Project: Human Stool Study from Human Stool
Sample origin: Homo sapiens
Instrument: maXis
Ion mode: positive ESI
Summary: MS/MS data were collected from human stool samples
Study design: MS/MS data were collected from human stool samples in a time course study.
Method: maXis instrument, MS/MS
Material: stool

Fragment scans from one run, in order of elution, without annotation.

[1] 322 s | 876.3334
strong (>30%): 188.0916
medium (5-30%): 334.1490 111.0451 189.0955 129.0568 204.0860 126.0556 127.0408 584.2170 128.0749 231.0861 363.1414 429.7150 95.0476

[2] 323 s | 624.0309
strong (>30%): 622.0286
medium (5-30%): 540.0045 477.9878 558.0157
weak (<5%): 475.9920 624.0330 393.9718 455.9843

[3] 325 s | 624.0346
strong (>30%): 622.0289
medium (5-30%): 540.0050 477.9890 558.0150
weak (<5%): 475.9920 393.9682

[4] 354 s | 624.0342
strong (>30%): 622.0290
medium (5-30%): 540.0046 477.9884 558.0162
weak (<5%): 393.9683 624.0325 413.9745

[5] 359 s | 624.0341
strong (>30%): 622.0294
medium (5-30%): 540.0058 558.0166 477.9881
weak (<5%): 475.9920 455.9847 393.9694

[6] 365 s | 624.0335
strong (>30%): 622.0283
medium (5-30%): 540.0042 477.9891
weak (<5%): 415.9745 558.0176 393.9714 475.9911 624.0318

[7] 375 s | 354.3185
strong (>30%): 99.0636 97.0482 113.0788 313.2914 101.0434 111.0627
medium (5-30%): 295.2806 131.0891 117.0743 315.2890 95.0320 314.2880 177.1368 129.0738

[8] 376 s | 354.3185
strong (>30%): 99.0632 97.0473 113.0797 313.2921 117.0778 331.3020
medium (5-30%): 131.0904 111.0636 129.0740 161.0980 333.3030 103.0567 257.2258 153.1095

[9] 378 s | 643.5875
strong (>30%): 391.3056 153.0042 137.0091 171.0131 121.0133 643.5862 155.0182 392.3102
medium (5-30%): 139.0100 138.0080 122.0176 172.0125 393.3149 368.2770

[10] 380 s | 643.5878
strong (>30%): 137.0086 391.3054 171.0139 153.0038 121.0137 643.5860 392.3086
medium (5-30%): 407.3012 118.9986 138.0074 123.0107 393.3064 373.2980 155.0180

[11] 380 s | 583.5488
strong (>30%): 583.5455
medium (5-30%): 404.1877 565.5370 331.2998 331.2643 163.0245 270.0215 117.0527 193.0065 299.2586 354.3244 558.0118 332.3170 370.9330

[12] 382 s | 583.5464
strong (>30%): 583.5467
medium (5-30%): 147.0863 331.3024 331.2671 558.0174 565.5267 205.0096 131.0033 145.1172 208.9933 263.0639 313.3683 185.0433 99.0658

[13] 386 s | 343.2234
strong (>30%): 343.2238
medium (5-30%): 341.2084 240.2301 163.0746 137.0993 141.0632 196.0561 295.0645 279.1451 341.2962 171.0314 223.1136 282.2189 339.3766

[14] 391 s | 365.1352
strong (>30%): 365.1369
medium (5-30%): 327.2296 323.1963 326.2139 363.2583 297.0823 140.9670 307.1568 237.1564 98.9905 173.1591 316.1540 215.0245 161.1341

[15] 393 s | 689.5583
strong (>30%): 331.3011 313.2927 367.2720 523.4089 366.7682
medium (5-30%): 421.2390 523.9117 367.7730 314.2911 267.0012 525.4055 403.2273 357.7617 377.2787

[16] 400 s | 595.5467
strong (>30%): 595.5469 321.2413 301.1372
medium (5-30%): 327.2237 328.2350 221.1509 577.5291 299.2584 247.2376 293.2041 239.0305 265.2555 341.0373 578.5420

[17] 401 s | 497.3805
strong (>30%): 368.2959 497.3792 327.2269 171.0121 495.1915 421.1012 269.0652 355.2154 311.2997 203.0973 494.3123 163.1540 412.0863 157.9831

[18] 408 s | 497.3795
strong (>30%): 497.3775 137.0087 153.0037 121.0133 285.2421 171.0126 325.1700 495.3418 139.0307 290.1476 225.1902 123.0158 427.2706 295.1958

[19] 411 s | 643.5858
strong (>30%): 391.3049 121.0140 643.5853 137.0088 153.0034 171.0135
medium (5-30%): 392.3073 373.2952 122.0132 155.0163 393.3037 407.2988 123.0103 172.0129

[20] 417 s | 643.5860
strong (>30%): 121.0141 171.0134 391.3041 153.0033 155.0197 137.0092 643.5836
medium (5-30%): 392.3011 122.0146 172.0172 138.0092 154.0019 373.2962 139.0059

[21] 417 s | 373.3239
strong (>30%): 373.3215
medium (5-30%): 354.3181 338.0884 152.0976 69.9233 175.1579 241.1617 187.1527 181.1244 261.2194 295.2861 327.2245 253.1609 131.0895

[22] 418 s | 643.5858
strong (>30%): 171.0136 153.0034 137.0094 391.3050 121.0142 643.5844 392.3055 155.0189 373.2913
medium (5-30%): 156.0203 393.3010 154.0022 640.5953 173.0161

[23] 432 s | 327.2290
strong (>30%): 327.2291 261.8956 238.8755
medium (5-30%): 215.8873 243.8826 210.8852 217.8777 244.8866 256.8944 284.2969 211.8845 252.9113 283.1678 189.0065

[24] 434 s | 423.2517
strong (>30%): 174.9897 170.9945 189.0059 173.0106 359.2076 156.9819 341.1938 199.0252 185.0114 191.0017 176.9852 199.0023 187.0055 195.0668

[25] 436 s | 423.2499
strong (>30%): 174.9903 173.0103 341.1960 170.9944 185.0087 189.0061 199.0222 184.9854 167.0365 176.9866 158.9949 377.2174 187.0257
medium (5-30%): 359.2099

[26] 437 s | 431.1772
strong (>30%): 431.1775
medium (5-30%): 415.1449 416.1519 194.9956 158.9888 164.9846 214.9953 179.0054 210.9925 194.0845 126.9712 133.9321 154.0206 229.0028

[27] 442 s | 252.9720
strong (>30%): 115.9652 117.9610
medium (5-30%): 116.9754 192.8739 133.9746 119.9560 172.0154 164.9948 97.9570 186.9626 189.0038 147.9709 176.0932 201.0499

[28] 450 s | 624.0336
strong (>30%): 622.0295
medium (5-30%): 540.0061 477.9877
weak (<5%): 393.9722 475.9946 558.0183 415.9737 455.9820 413.9745

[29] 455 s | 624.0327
strong (>30%): 622.0292
medium (5-30%): 540.0061 558.0140 477.9871 624.0327 475.9932
weak (<5%): 393.9715 455.9844

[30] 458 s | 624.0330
strong (>30%): 622.0297
medium (5-30%): 540.0051 477.9891
weak (<5%): 558.0175 393.9685

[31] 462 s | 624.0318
strong (>30%): 622.0289
medium (5-30%): 540.0053 477.9886 558.0178
weak (<5%): 455.9868 393.9701 415.9716

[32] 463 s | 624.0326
strong (>30%): 622.0287
medium (5-30%): 540.0056 477.9883 558.0172
weak (<5%): 393.9692 475.9923 624.0314 455.9881

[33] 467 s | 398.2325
strong (>30%): 115.9607 238.8745 133.9706 220.8623 210.8737 256.8834
medium (5-30%): 316.9814 259.0810 131.9763 350.8845 213.0732 273.1278 351.9618 229.9159

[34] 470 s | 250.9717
strong (>30%): 115.9603 133.9714
medium (5-30%): 151.9782 113.9640 117.9605 51.0319 116.9616 183.0932 152.9525 136.0097 173.0465 148.9662 122.9672 211.0411

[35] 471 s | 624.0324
strong (>30%): 622.0283
medium (5-30%): 540.0063 477.9891
weak (<5%): 475.9923 558.0159 415.9705 393.9709 624.0316

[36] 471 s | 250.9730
strong (>30%): 115.9608 133.9724
medium (5-30%): 113.9648 114.9653 116.9618 118.9535 166.9151 173.0360 108.0837 132.9004 208.8752 135.9981 235.8692 151.9826

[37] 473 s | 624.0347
strong (>30%): 622.0286
medium (5-30%): 540.0066 477.9872
weak (<5%): 558.0179 393.9705 475.9912 624.0286

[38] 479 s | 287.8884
strong (>30%): 208.8816 190.8716 226.8928 174.8990 172.8605 200.8660 180.8868 132.9654 162.8802
medium (5-30%): 156.8919 128.8741 219.8735 202.8690 133.9695

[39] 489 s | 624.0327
strong (>30%): 622.0290
medium (5-30%): 540.0056
weak (<5%): 477.9874 558.0150 393.9687 624.0312 455.9861 415.9732 475.9894

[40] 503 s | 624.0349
strong (>30%): 622.0294
medium (5-30%): 540.0042 477.9886
weak (<5%): 558.0164 475.9920 455.9856 393.9686

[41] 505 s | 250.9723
strong (>30%): 115.9605 133.9712
medium (5-30%): 178.9508 137.9687 97.9929 206.9797 168.9244 173.9002 201.9924 152.9482 97.9703 131.9696 135.9738 184.9322

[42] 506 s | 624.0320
strong (>30%): 622.0291
medium (5-30%): 540.0052 477.9882
weak (<5%): 558.0156 393.9721 475.9911 415.9716

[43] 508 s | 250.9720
strong (>30%): 115.9598 133.9712
medium (5-30%): 170.9629 168.9270 115.9807 163.0271 175.9429 196.0588 168.9554 165.0561 116.9613 206.9871 99.9938 189.9697

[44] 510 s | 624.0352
strong (>30%): 622.0291
medium (5-30%): 540.0046 477.9868
weak (<5%): 558.0153 393.9691 455.9871 475.9924 624.0292 413.9750

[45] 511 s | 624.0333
strong (>30%): 622.0287
medium (5-30%): 540.0065 477.9880 558.0160
weak (<5%): 475.9937 393.9693 413.9755

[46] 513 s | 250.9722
strong (>30%): 115.9596
medium (5-30%): 133.9703 113.9636 145.0164 134.9712 177.9151 101.9531 132.9624 140.0074 178.9204 193.9518 131.9763 176.9196 98.9845

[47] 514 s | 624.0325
strong (>30%): 622.0290
medium (5-30%): 540.0051 477.9899
weak (<5%): 558.0158 455.9849 393.9702 475.9925 624.0348

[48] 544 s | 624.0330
strong (>30%): 622.0280
medium (5-30%): 540.0065 477.9880 558.0154
weak (<5%): 455.9850 475.9915 393.9695 624.0303 415.9693

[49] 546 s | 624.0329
strong (>30%): 622.0284
medium (5-30%): 540.0055 558.0136
weak (<5%): 477.9886 393.9721 475.9934 624.0331

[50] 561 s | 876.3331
strong (>30%): 188.0913
medium (5-30%): 334.1517 146.0783 350.1500 129.0585 204.0844 199.0696 170.0811 111.0426 378.9499 189.0883 698.0093 345.1682 456.9495

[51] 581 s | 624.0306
strong (>30%): 622.0287
medium (5-30%): 540.0046 477.9879 558.0156
weak (<5%): 475.9919 624.0327

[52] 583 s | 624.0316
strong (>30%): 622.0299
medium (5-30%): 540.0062 477.9889
weak (<5%): 624.0309 558.0145 415.9689 393.9717

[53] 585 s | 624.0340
strong (>30%): 622.0286
medium (5-30%): 540.0047 477.9890
weak (<5%): 558.0187 393.9717 455.9882 475.9908

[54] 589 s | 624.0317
strong (>30%): 622.0292
medium (5-30%): 540.0070 477.9894
weak (<5%): 558.0176 475.9928 455.9851 393.9690 415.9691

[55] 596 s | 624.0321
strong (>30%): 622.0287
medium (5-30%): 540.0066 477.9860 558.0184
weak (<5%): 475.9940 624.0328 413.9746 455.9872 393.9705

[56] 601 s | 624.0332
strong (>30%): 622.0295
medium (5-30%): 540.0053 477.9881
weak (<5%): 475.9923 558.0162 455.9874 624.0326 393.9712

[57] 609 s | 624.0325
strong (>30%): 622.0295
medium (5-30%): 540.0052 477.9893
weak (<5%): 393.9684 624.0332 558.0178 475.9935 413.9766 415.9742 331.9560 455.9869

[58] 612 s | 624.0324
strong (>30%): 622.0287
medium (5-30%): 540.0049 477.9879 558.0150
weak (<5%): 393.9703 475.9907 331.9536 455.9872

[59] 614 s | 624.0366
strong (>30%): 622.0294
medium (5-30%): 540.0052 477.9875
weak (<5%): 558.0172 475.9927 624.0314 455.9898

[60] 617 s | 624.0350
strong (>30%): 622.0284
medium (5-30%): 540.0070 477.9882
weak (<5%): 393.9690 558.0149
